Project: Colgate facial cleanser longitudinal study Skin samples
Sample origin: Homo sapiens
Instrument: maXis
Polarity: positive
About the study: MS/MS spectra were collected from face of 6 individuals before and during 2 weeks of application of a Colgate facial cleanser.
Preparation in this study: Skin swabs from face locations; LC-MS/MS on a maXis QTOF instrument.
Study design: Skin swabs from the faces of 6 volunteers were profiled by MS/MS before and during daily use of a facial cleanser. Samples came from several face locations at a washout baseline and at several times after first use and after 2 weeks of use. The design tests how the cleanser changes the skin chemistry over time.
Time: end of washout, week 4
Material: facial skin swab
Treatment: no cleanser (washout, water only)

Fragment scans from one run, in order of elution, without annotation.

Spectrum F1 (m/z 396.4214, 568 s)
m/z: 396.425,273.169,135.107,162.131,359.326,291.208,200.206,217.190,101.099,174.131,195.109,361.283,302.282,170.154
rel. int.: 100.0,14.4,13.4,12.7,12.0,11.5,11.2,9.6,9.1,9.0,9.0,9.0,8.8,8.5

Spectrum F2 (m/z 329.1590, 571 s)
m/z: 329.155,235.912,155.105,121.098,171.106,307.208,115.071,213.112,252.993,194.862,274.188,273.186,327.240,292.156
rel. int.: 100.0,30.8,26.7,22.9,21.3,19.0,18.4,18.4,14.6,13.6,13.0,12.7,12.7,12.4

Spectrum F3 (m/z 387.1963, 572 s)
m/z: 387.199,385.261,225.042,213.080,145.099,307.262,328.018,183.065,341.319,207.030,339.340,341.199,351.253,167.053
rel. int.: 100.0,24.6,22.5,18.9,15.6,14.4,13.8,13.2,12.6,11.4,8.4,6.9,6.6,5.4

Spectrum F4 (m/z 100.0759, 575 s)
m/z: 100.075,100.109
rel. int.: 100.0,27.9

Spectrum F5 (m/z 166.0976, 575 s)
m/z: 166.096,124.076
rel. int.: 100.0,9.8

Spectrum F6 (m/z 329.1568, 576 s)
m/z: 329.158,141.091,121.098,169.085,123.082,155.068,137.010,227.156,283.150,269.203,255.124,155.102
rel. int.: 100.0,27.1,25.1,23.7,21.0,18.6,18.2,17.5,17.5,15.1,14.1,13.4

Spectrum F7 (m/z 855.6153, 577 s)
m/z: 855.618,175.133,809.006,228.203,245.173,283.187,311.218,852.655,263.161,281.254,242.172,195.210,266.031,282.241
rel. int.: 100.0,11.9,10.2,9.9,8.0,6.5,6.4,6.1,5.6,5.6,5.5,5.4,5.4,5.4

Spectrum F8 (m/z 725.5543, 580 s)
m/z: 725.555,645.490,552.326,647.509,664.446,440.200,253.129,138.134,646.496,647.562,269.256,323.140,225.153,327.091
rel. int.: 100.0,18.3,4.9,4.8,4.8,4.7,4.5,4.3,4.1,4.0,3.8,3.8,3.6,3.4

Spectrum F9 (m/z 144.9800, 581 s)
m/z: 121.962,131.953,103.954,119.968,117.987,123.951,85.043
rel. int.: 100.0,32.2,15.5,15.4,7.1,6.8,5.4

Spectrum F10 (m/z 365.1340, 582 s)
m/z: 365.139,124.091,212.203,87.039,213.015,95.084,121.103,193.183,217.124,109.070,181.082,345.230,181.118,152.069
rel. int.: 100.0,27.4,22.4,21.1,20.8,19.3,19.0,19.0,16.4,16.1,14.8,14.8,14.5,13.7

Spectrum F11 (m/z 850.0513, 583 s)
m/z: 807.999,850.050,809.000,675.980,563.961,655.960,236.957,319.934,583.975,472.948,543.956,693.996,233.175,299.930
rel. int.: 100.0,21.7,14.8,11.4,6.3,3.9,3.8,3.7,3.2,3.0,2.7,2.7,2.6,2.3

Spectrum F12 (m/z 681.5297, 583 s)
m/z: 681.525,597.938,679.533,117.089,241.214,625.497,101.059,269.126,679.464,523.302,209.075,367.141,417.197,173.130
rel. int.: 100.0,5.9,4.7,3.3,3.0,3.0,3.0,2.9,2.9,2.8,2.8,2.6,2.4,2.4

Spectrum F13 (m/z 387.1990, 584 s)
m/z: 387.201,385.267,137.057,229.148,207.035,255.124,123.031,325.165,107.079,341.188,311.195,237.106,123.077,333.230
rel. int.: 100.0,31.0,20.2,20.2,19.5,18.8,15.4,15.1,14.1,12.7,11.2,10.5,9.0,5.9

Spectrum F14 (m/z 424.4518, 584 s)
m/z: 424.449,405.226,153.134,212.234,191.170,96.088,335.235,291.121,180.990,137.059,139.107,196.118,265.170,203.174
rel. int.: 100.0,19.3,16.2,12.2,11.0,10.2,9.6,9.2,8.8,7.8,7.8,7.8,7.8,7.5

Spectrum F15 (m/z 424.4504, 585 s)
m/z: 424.452,239.091,123.082,125.094,161.136,147.116,115.113,237.129,334.060,100.112,193.126,271.244,237.107,167.033
rel. int.: 100.0,24.9,20.8,20.5,19.7,19.4,18.8,18.8,18.8,18.2,18.2,17.6,17.3,16.7

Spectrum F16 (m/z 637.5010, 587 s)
m/z: 637.499,329.167,277.152,276.151,323.142,175.135,324.142,209.078,255.120,321.156,453.203,549.335,273.162,307.155
rel. int.: 100.0,9.1,6.9,6.5,6.3,6.2,6.1,5.9,5.8,5.6,5.6,5.6,4.7,4.6

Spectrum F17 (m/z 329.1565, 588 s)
m/z: 329.156,281.901,282.170,159.120,255.113,269.219,197.082,241.117,327.188,139.072,210.099,277.182,327.250
rel. int.: 100.0,19.4,16.3,14.1,14.1,14.1,12.1,11.5,9.7,9.3,9.3,8.8,8.1

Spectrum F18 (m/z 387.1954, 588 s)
m/z: 387.199,167.105,225.074,283.150,273.092,240.092,123.039,309.277,281.044,385.264,385.177,351.211,348.888,143.069
rel. int.: 100.0,19.2,19.0,16.9,16.0,15.6,13.3,13.3,12.9,12.0,11.7,11.5,10.6,10.4

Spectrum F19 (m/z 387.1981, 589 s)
m/z: 387.201,385.252,385.212,296.197,195.105,385.181,169.085,215.142,259.088,199.134,209.084,255.115,123.074,293.060
rel. int.: 100.0,41.2,25.4,22.5,20.7,20.5,17.9,15.3,12.2,11.9,10.4,10.1,9.6,9.3

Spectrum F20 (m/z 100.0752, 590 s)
m/z: 100.076,100.114,100.047
rel. int.: 100.0,20.7,3.3

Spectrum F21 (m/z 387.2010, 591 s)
m/z: 387.198,255.118,385.253,345.127,99.042,195.101,179.069,205.081,385.153,385.205,181.085,307.197,253.101,123.038
rel. int.: 100.0,51.6,33.6,18.9,18.3,18.3,16.8,15.6,15.6,15.6,15.3,13.9,13.0,12.1

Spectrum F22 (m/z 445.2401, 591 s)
m/z: 443.326,225.043,161.128,383.209,387.205,269.134,275.870,183.057,430.104,163.066,443.219,343.005,237.152,242.226
rel. int.: 100.0,60.6,41.9,41.2,40.6,35.0,34.4,33.7,33.7,32.5,32.5,31.2,26.2,26.2

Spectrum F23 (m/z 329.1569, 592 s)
m/z: 329.160,283.154,181.089,327.198,127.075,262.890,253.105,256.122,273.105,140.043,111.118,327.154,178.134,295.159
rel. int.: 100.0,40.9,16.9,11.9,11.7,11.4,11.2,11.2,10.8,9.7,9.4,9.4,8.5,8.5

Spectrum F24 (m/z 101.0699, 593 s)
m/z: 101.070,82.938
rel. int.: 100.0,14.1

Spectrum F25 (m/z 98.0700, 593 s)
m/z: 98.072,80.937
rel. int.: 100.0,11.3

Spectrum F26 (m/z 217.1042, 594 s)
m/z: 217.102,134.070,189.137,157.088
rel. int.: 100.0,23.1,20.9,5.3

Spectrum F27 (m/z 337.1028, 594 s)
m/z: 337.105,335.182,278.192,278.105,335.226,223.160,247.065,125.016,80.943,237.104,301.060,335.274,265.098,279.193
rel. int.: 100.0,12.2,6.3,5.0,4.7,4.7,3.9,3.6,3.4,3.4,3.2,2.7,2.5,2.3

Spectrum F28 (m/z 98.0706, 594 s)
m/z: 98.071,97.076
rel. int.: 100.0,17.8

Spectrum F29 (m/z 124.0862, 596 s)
m/z: 124.086,105.954
rel. int.: 100.0,1.5

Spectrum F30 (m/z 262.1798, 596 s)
m/z: 262.177,204.018,181.004,144.985,121.966,161.100,138.103,179.008,182.000,205.124,180.000,227.143,164.102,206.033
rel. int.: 100.0,20.6,12.0,9.8,7.4,6.4,6.0,4.8,4.5,4.4,4.3,4.2,3.9,3.9

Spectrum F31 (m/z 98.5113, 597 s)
m/z: 87.005,90.947,88.006,96.010,92.947,89.941,93.883
rel. int.: 100.0,57.6,40.6,30.9,23.0,19.8,9.2

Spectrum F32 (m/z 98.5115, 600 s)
m/z: 87.004,96.009,90.948,78.994,81.936,86.005
rel. int.: 100.0,19.7,13.5,11.4,10.5,9.7

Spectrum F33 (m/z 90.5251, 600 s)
m/z: 87.003,87.503
rel. int.: 100.0,41.4
